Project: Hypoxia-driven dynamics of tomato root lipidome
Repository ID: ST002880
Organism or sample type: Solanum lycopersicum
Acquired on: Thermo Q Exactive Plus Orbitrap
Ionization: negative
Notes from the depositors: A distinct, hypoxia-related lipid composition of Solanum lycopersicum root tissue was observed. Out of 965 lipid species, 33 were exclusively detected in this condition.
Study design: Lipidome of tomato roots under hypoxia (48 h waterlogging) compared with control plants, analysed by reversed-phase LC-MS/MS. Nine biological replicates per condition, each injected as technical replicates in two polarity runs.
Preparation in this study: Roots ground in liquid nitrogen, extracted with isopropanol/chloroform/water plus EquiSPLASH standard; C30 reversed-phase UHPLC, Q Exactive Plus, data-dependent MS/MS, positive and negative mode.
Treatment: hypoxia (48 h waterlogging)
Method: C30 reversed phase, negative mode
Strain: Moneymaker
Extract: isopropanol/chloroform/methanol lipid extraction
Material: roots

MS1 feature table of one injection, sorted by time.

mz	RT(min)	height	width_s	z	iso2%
112.945	15.13	1.1e5	4	-	-
239.059	15.13	6.8e4	7	-	-
832.598	15.16	4.1e5	14	1	-
856.607	15.17	1.5e5	15	1	17
132.922	15.17	6.0e5	4	-	-
112.980	15.17	9.7e4	8	-	-
813.576	15.19	7.3e4	12	-	-
584.526	15.20	4.2e5	12	-	-
585.529	15.22	1.7e5	11	1	-
113.024	15.22	8.8e4	5	-	-
652.513	15.23	3.6e5	12	1	8
989.642	15.23	2.1e5	13	1	22
112.980	15.24	1.1e5	6	-	-
698.504	15.24	7.2e4	8	-	-
113.987	15.27	4.1e5	13	-	-
116.919	15.27	2.8e5	9	-	-
112.946	15.27	1.2e5	5	-	-
117.935	15.30	2.0e5	7	-	-
112.981	15.31	1.2e5	6	-	-
146.922	15.31	1.1e5	2	-	-
624.508	15.32	7.0e4	7	-	-
863.566	15.33	1.6e5	8	1	14
113.023	15.34	1.6e5	4	-	-
146.922	15.34	1.1e5	142	-	-
248.960	15.34	3.4e5	13	1	-
623.505	15.34	1.5e5	8	-	-
977.642	15.36	8.3e4	12	1	-
116.919	15.38	6.2e5	9	-	-
117.935	15.39	3.7e5	5	-	-
197.962	15.40	6.6e4	13	-	-
113.024	15.41	1.3e5	5	-	-
142.928	15.42	2.2e5	9	-	-
117.918	15.42	1.6e5	20	-	-
112.945	15.42	1.3e5	15	-	-
113.987	15.44	4.1e5	4	-	-
117.935	15.44	3.9e5	4	-	-
130.928	15.44	1.1e5	17	-	-
342.855	15.44	8.2e4	17	-	-
341.857	15.44	7.9e4	16	-	-
112.980	15.45	1.4e5	18	-	-
112.946	15.47	1.4e5	7	-	-
134.893	15.48	3.0e5	20	-	-
200.858	15.48	1.6e5	12	-	-
113.023	15.51	1.9e5	4	-	-
226.978	15.53	5.6e5	12	-	-
844.607	15.53	4.2e5	12	1	-
476.383	15.53	9.0e4	12	-	-
814.605	15.53	8.6e4	12	1	-
699.497	15.55	1.2e5	20	-	-
475.379	15.55	2.6e5	12	-	-
113.023	15.56	2.0e5	3	-	-
112.980	15.56	1.5e5	21	-	-
113.987	15.57	5.1e5	8	-	-
145.049	15.58	1.9e5	24	-	-
158.990	15.59	9.5e4	7	-	-
749.534	15.62	2.1e5	13	1	15
956.675	15.63	4.5e5	11	1	23
738.507	15.63	8.6e4	11	1	13
113.987	15.65	4.8e5	6	-	-
642.547	15.65	2.1e5	16	1	15
113.023	15.66	1.6e5	3	-	-
930.659	15.71	1.2e5	12	1	23
768.555	15.72	3.1e5	12	1	13
117.935	15.72	3.0e5	5	-	-
187.097	15.73	5.3e5	3	1	-
113.987	15.73	4.8e5	4	-	-
145.049	15.73	3.7e5	6	-	-
173.081	15.73	3.0e5	5	1	-
131.034	15.73	2.2e5	4	-	-
112.980	15.73	1.4e5	8	-	-
158.990	15.73	1.0e5	18	-	-
112.980	15.81	1.4e5	12	-	-
775.550	15.83	6.9e4	13	1	-
113.987	15.84	5.2e5	7	-	-
113.023	15.85	1.7e5	11	-	-
113.987	15.88	5.5e5	6	-	-
130.928	15.88	1.1e5	23	-	-
173.925	15.88	6.7e4	82	-	-
845.610	15.90	1.6e5	14	1	-
112.980	15.93	1.9e5	10	-	-
112.981	15.93	1.4e5	3	-	-
158.968	15.93	6.6e4	14	-	-
117.935	15.94	4.7e5	12	-	-
113.023	15.95	2.0e5	17	-	-
784.540	15.97	9.3e4	14	1	19
113.987	15.98	5.4e5	3	-	-
117.935	15.98	5.0e5	4	-	-
844.607	15.98	2.8e5	15	-	-
589.484	15.98	2.1e5	12	1	-
547.362	15.98	2.1e5	57	-	-
738.550	15.98	1.5e5	10	1	12
826.560	15.98	1.5e5	13	1	-
112.980	15.98	1.4e5	5	-	-
112.981	15.98	1.2e5	6	-	-
670.563	15.98	9.2e4	11	1	-
112.945	16.00	1.6e5	2	-	-
598.542	16.01	2.1e5	10	1	8
666.529	16.01	1.7e5	10	1	-
857.611	16.01	1.5e5	11	1	-
112.981	16.02	1.2e5	3	-	-
